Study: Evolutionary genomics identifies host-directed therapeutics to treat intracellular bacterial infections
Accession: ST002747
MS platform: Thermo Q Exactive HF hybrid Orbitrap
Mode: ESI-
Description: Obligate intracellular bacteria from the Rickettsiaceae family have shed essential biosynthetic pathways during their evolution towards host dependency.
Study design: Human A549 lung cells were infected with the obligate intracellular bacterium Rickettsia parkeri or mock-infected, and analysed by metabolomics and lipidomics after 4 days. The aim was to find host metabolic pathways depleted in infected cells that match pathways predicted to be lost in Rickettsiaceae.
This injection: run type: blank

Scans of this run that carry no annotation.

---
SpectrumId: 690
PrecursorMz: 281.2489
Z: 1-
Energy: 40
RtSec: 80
productMz: [136.0410, 281.2487]
I: [1, 100]

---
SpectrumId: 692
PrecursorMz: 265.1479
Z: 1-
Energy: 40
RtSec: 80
productMz: [96.9589, 116.4764, 116.6456, 180.4914, 201.5026, 247.6969, 265.1480]
I: [100, 6, 6, 6, 6, 7, 95]

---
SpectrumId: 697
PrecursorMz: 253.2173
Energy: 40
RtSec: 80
productMz: [56.9884, 253.2171]
I: [2, 100]

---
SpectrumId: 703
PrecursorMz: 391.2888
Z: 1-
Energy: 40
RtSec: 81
productMz: [59.0125, 72.4953, 208.4110, 301.7861, 331.2685]
I: [100, 3, 3, 8, 4]

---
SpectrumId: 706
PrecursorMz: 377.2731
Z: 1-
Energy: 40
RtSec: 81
productMz: [78.9661, 137.9811, 218.1789, 301.7879]
I: [48, 50, 43, 100]

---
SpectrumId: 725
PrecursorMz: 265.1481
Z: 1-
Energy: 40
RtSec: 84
productMz: [96.9589, 146.8613, 185.9967, 265.1483]
I: [100, 6, 6, 91]

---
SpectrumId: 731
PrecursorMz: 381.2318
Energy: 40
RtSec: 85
productMz: [59.0125, 94.9197, 96.9590, 97.9543, 142.0107, 198.0272, 217.0022, 271.8525, 301.7821, 334.6861, 381.2316]
I: [8, 7, 60, 7, 6, 8, 14, 7, 9, 10, 100]

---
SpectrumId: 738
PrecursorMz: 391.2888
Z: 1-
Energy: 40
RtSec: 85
productMz: [59.0125, 95.8779, 158.9090, 189.8917, 301.7726]
I: [100, 3, 2, 3, 3]

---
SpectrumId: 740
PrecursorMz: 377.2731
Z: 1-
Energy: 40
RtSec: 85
productMz: [70.0516, 118.1210, 258.9324, 301.7809]
I: [49, 45, 44, 100]

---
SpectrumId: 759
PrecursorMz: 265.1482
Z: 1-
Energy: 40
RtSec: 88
productMz: [86.0206, 96.9590, 184.1644, 265.1478]
I: [7, 100, 6, 79]

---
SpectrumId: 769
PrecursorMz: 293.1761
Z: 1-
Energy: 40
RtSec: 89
productMz: [67.0016, 72.0805, 96.9589, 136.0882, 192.1151, 193.1588, 220.1458, 221.1545, 236.1052, 249.1850, 264.7964, 274.8814, 293.1779]
I: [11, 12, 45, 53, 29, 87, 58, 100, 87, 25, 13, 16, 90]

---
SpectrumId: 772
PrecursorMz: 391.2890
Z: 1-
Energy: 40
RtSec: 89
productMz: [59.0125, 301.7856, 318.2915, 336.2197]
I: [100, 5, 3, 3]

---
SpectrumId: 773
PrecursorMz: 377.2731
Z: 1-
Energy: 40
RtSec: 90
productMz: [105.1023, 121.8934, 143.9985, 144.0121, 167.1571, 301.7920]
I: [61, 60, 52, 71, 61, 100]

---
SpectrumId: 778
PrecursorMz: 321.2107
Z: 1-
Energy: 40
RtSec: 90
productMz: [96.9589, 119.9357, 191.9441, 271.0879, 301.8068, 321.2108]
I: [100, 6, 5, 6, 6, 99]

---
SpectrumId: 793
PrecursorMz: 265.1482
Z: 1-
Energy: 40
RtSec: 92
productMz: [69.2813, 75.4635, 96.9589, 116.7943, 191.7520, 196.9845, 265.1482]
I: [7, 6, 100, 7, 8, 7, 99]

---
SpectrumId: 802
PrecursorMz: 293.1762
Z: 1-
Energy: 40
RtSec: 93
productMz: [74.9495, 96.9590, 136.0885, 147.8327, 192.1154, 193.1592, 220.1462, 221.1545, 236.1054, 249.1862, 270.1423, 274.8819, 293.1778]
I: [9, 37, 32, 14, 34, 72, 58, 100, 59, 20, 14, 19, 83]

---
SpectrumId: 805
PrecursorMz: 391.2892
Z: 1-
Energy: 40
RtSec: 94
productMz: [59.0126, 193.0441, 301.7849]
I: [100, 3, 6]

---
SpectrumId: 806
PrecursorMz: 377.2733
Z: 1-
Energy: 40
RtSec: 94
productMz: [74.9664, 125.8383, 210.1509, 218.9904, 234.7661, 252.0555, 276.3226, 311.2880]
I: [73, 100, 72, 82, 74, 79, 78, 84]

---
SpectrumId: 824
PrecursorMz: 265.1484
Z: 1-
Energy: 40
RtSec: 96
productMz: [51.9626, 92.9916, 96.9590, 100.9977, 203.8950, 265.1474]
I: [8, 7, 100, 7, 6, 89]

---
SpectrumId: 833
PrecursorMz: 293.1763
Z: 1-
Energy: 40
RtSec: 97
productMz: [96.9592, 136.0889, 177.0924, 192.1153, 193.1589, 220.1464, 221.1546, 236.1047, 249.1864, 274.8829, 293.1769]
I: [27, 35, 11, 25, 63, 48, 100, 63, 24, 15, 67]

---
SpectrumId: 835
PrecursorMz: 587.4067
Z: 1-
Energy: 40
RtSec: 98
productMz: [288.2928, 301.8000, 402.2726, 439.3769, 513.3732, 530.1705]
I: [100, 26, 14, 13, 32, 15]

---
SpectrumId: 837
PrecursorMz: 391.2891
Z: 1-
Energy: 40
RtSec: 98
productMz: [55.9774, 59.0126, 93.1278, 295.2475, 301.7773, 301.8113, 341.7122]
I: [3, 100, 3, 2, 5, 3, 3]

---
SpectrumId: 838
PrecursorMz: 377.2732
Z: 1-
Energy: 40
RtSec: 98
productMz: [73.8742, 230.8136, 264.2245, 274.7639, 301.8023]
I: [42, 47, 48, 50, 100]

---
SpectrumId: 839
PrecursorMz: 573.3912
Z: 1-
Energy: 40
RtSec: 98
productMz: [64.0891, 181.1282, 213.1143, 288.2922, 301.7828, 513.3698]
I: [16, 16, 17, 100, 34, 39]

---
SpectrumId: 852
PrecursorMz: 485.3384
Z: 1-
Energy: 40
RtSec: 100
productMz: [64.9270, 202.9118, 218.9902, 277.9471, 288.2932, 301.7778, 334.2310, 485.3345]
I: [10, 10, 12, 9, 100, 11, 9, 13]

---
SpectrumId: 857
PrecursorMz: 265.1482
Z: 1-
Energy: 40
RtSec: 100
productMz: [52.7336, 61.7649, 64.5449, 96.9589, 137.6939, 218.4650, 232.3650, 243.2193, 265.1486]
I: [6, 7, 6, 100, 6, 8, 7, 6, 89]

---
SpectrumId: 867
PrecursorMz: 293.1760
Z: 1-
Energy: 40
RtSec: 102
productMz: [54.0099, 96.9591, 134.1020, 136.0887, 142.0450, 155.9656, 158.0629, 192.1155, 193.1588, 220.1466, 221.1545, 236.1052, 249.1862, 262.0405, 274.8817, 293.1764]
I: [8, 28, 10, 32, 8, 8, 9, 29, 69, 47, 100, 70, 16, 9, 14, 61]

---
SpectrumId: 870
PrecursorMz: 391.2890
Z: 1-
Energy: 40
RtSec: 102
productMz: [59.0125, 67.9047, 83.0430, 103.9540, 301.8030]
I: [100, 2, 2, 2, 4]

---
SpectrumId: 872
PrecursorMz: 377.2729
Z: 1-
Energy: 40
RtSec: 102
productMz: [58.2071, 78.7235, 107.4458, 125.5732, 277.0750, 301.8077]
I: [77, 72, 77, 80, 88, 100]

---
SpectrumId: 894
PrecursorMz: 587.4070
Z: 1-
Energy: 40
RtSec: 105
productMz: [59.0127, 73.0187, 78.9577, 281.7770, 288.2924, 301.7847, 513.3714, 531.3824]
I: [21, 11, 20, 13, 100, 33, 67, 11]

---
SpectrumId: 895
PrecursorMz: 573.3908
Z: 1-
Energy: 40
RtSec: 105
productMz: [69.9560, 78.9577, 80.8976, 109.8418, 133.8388, 161.0209, 168.0420, 232.9379, 288.2923, 289.3531, 301.7935, 513.3673]
I: [9, 22, 9, 10, 9, 11, 11, 9, 100, 9, 16, 73]

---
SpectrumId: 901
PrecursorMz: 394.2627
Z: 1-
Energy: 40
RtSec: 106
productMz: [61.9871, 69.9587, 82.9490, 301.7863]
I: [100, 25, 21, 92]

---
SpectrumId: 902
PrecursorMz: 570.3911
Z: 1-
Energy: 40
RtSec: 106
productMz: [236.1925, 288.2928, 301.7899, 505.0905, 513.3694]
I: [30, 92, 100, 32, 41]

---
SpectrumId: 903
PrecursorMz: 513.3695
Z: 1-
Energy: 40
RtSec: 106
productMz: [78.9579, 81.9379, 152.9955, 190.8613, 202.9635, 224.0690, 242.0797, 288.2927, 317.0137, 513.3690]
I: [16, 3, 3, 3, 3, 10, 3, 100, 3, 31]

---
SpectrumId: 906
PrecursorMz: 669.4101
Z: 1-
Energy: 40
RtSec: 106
productMz: [59.0125, 84.8669, 141.0161, 143.9024, 219.1477, 248.8114, 301.7713, 301.8123, 469.2576, 469.3411]
I: [100, 10, 86, 11, 10, 13, 17, 23, 12, 14]

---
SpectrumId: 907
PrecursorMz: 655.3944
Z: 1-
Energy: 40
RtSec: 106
productMz: [59.0128, 127.0004, 244.7491, 301.8055, 471.8261]
I: [49, 100, 15, 18, 17]

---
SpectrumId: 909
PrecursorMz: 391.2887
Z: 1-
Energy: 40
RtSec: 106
productMz: [59.0125, 81.0780, 168.1423, 172.8471, 215.8419, 301.7781]
I: [100, 2, 2, 2, 2, 4]

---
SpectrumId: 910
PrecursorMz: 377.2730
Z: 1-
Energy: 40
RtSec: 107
productMz: [58.6848, 64.6942, 67.4649, 112.1511, 301.7860]
I: [26, 26, 25, 25, 100]

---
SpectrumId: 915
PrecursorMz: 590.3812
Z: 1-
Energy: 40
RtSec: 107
productMz: [55.9882, 61.9871, 109.1040, 140.8801, 145.9509, 192.0144, 202.1987, 301.7980]
I: [8, 100, 8, 9, 10, 9, 9, 12]

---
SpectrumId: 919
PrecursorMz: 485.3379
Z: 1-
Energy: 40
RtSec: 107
productMz: [53.9252, 78.9581, 167.8966, 180.9670, 196.0383, 205.0717, 288.2924, 301.7766, 301.8105, 485.3391]
I: [6, 16, 7, 6, 6, 6, 100, 10, 12, 30]

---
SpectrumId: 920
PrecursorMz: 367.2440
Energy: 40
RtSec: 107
productMz: [93.9629, 129.1085, 182.0665, 213.1134]
I: [77, 99, 91, 100]

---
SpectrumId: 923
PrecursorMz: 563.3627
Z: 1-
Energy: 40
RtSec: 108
productMz: [50.9493, 51.0124, 78.9578, 230.9109, 288.2939, 301.7963, 513.3690]
I: [41, 31, 37, 40, 100, 54, 93]

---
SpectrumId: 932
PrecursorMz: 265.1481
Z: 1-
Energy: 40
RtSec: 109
productMz: [67.7564, 69.4300, 75.0279, 85.6824, 96.9589, 180.4586, 265.1482]
I: [6, 5, 5, 6, 100, 6, 88]

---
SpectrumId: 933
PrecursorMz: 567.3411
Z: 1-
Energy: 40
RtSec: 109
productMz: [119.9744, 271.2168, 280.9393, 288.2928, 430.7352, 485.3366]
I: [20, 20, 16, 100, 19, 79]

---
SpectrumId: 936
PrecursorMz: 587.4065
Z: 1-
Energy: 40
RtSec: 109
productMz: [53.9035, 59.0126, 78.9578, 152.9946, 224.0692, 224.7910, 288.2923, 301.7745, 301.8103, 393.7958, 452.7558, 513.3690, 522.3113]
I: [3, 19, 19, 3, 6, 3, 100, 7, 6, 3, 3, 81, 3]

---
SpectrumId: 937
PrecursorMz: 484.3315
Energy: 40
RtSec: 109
productMz: [61.0927, 78.9581, 179.1487, 287.2857, 301.7923, 484.3316]
I: [16, 20, 15, 100, 27, 43]

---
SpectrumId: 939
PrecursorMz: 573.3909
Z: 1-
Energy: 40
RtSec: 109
productMz: [78.9579, 82.9215, 152.9945, 224.0690, 236.1698, 257.8895, 288.2927, 301.7925, 321.7306, 513.3695]
I: [15, 6, 8, 13, 6, 7, 100, 9, 7, 93]

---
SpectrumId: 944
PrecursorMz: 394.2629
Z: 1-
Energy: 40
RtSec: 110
productMz: [59.0127, 61.9871, 69.0654, 105.8947, 115.0240, 300.2843, 301.7861]
I: [25, 100, 26, 23, 25, 25, 74]

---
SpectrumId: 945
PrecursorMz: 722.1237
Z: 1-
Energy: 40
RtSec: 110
productMz: [51.0523, 123.8778, 159.8691, 301.7959, 722.1232]
I: [19, 22, 23, 40, 100]

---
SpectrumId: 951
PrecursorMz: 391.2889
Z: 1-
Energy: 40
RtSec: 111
productMz: [59.0125, 61.0119, 301.7770, 301.8117]
I: [100, 2, 4, 4]

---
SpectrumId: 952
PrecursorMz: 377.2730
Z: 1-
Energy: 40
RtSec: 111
productMz: [82.0859, 156.1206, 182.1910, 219.0071, 240.9582, 271.0892, 301.7852]
I: [66, 68, 73, 73, 66, 72, 100]

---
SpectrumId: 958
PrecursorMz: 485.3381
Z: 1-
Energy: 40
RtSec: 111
productMz: [74.0710, 78.9579, 178.8582, 196.0374, 288.2923, 301.7925, 485.3379]
I: [3, 13, 3, 8, 100, 5, 36]

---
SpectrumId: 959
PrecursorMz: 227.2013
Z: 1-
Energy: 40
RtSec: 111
productMz: [58.6138, 68.6698, 72.2568, 83.8241, 85.2663, 124.2693, 227.2014]
I: [3, 4, 4, 4, 4, 3, 100]

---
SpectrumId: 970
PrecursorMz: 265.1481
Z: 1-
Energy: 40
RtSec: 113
productMz: [74.2786, 90.9872, 96.9590, 98.7960, 125.7382, 265.1481]
I: [6, 8, 100, 6, 6, 97]

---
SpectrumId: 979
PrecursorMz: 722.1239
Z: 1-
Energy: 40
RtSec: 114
productMz: [156.0330, 198.7759, 301.7812, 308.8438, 640.0335, 722.1205]
I: [17, 16, 21, 16, 13, 100]

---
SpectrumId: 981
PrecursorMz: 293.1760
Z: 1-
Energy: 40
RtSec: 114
productMz: [71.0132, 96.9592, 107.9892, 136.0886, 192.1154, 193.1590, 205.1236, 220.1468, 221.1535, 236.1056, 249.1862, 274.8825, 293.1773]
I: [10, 22, 14, 44, 30, 72, 18, 67, 100, 72, 31, 13, 69]

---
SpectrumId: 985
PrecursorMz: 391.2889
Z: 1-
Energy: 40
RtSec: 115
productMz: [59.0125, 82.9266, 301.7869, 331.2690]
I: [100, 3, 4, 3]

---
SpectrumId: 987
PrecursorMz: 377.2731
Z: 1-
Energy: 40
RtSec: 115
productMz: [76.9472, 86.1226, 187.2311, 301.7881]
I: [42, 46, 47, 100]

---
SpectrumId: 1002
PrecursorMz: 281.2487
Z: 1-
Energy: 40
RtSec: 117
productMz: [198.2528, 281.2485]
I: [1, 100]

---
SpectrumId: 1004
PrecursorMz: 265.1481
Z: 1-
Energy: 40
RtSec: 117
productMz: [96.9589, 131.9184, 223.2727, 265.1483]
I: [100, 6, 6, 91]

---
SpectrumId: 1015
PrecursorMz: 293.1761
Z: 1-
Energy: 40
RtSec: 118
productMz: [96.9591, 118.0537, 136.0885, 151.9936, 177.0913, 192.1155, 193.1591, 205.1229, 220.1470, 221.1545, 236.1053, 249.1860, 293.1777]
I: [29, 8, 30, 9, 12, 28, 61, 12, 49, 100, 76, 22, 65]

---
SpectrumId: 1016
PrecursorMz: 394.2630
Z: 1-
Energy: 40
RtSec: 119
productMz: [53.9713, 61.9872, 201.9484, 202.0871, 301.8014, 357.0869]
I: [26, 100, 32, 30, 35, 34]

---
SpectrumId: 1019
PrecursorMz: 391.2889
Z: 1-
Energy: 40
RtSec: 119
productMz: [59.0125, 283.2658, 301.7785, 327.3965, 331.2644]
I: [100, 2, 3, 2, 3]
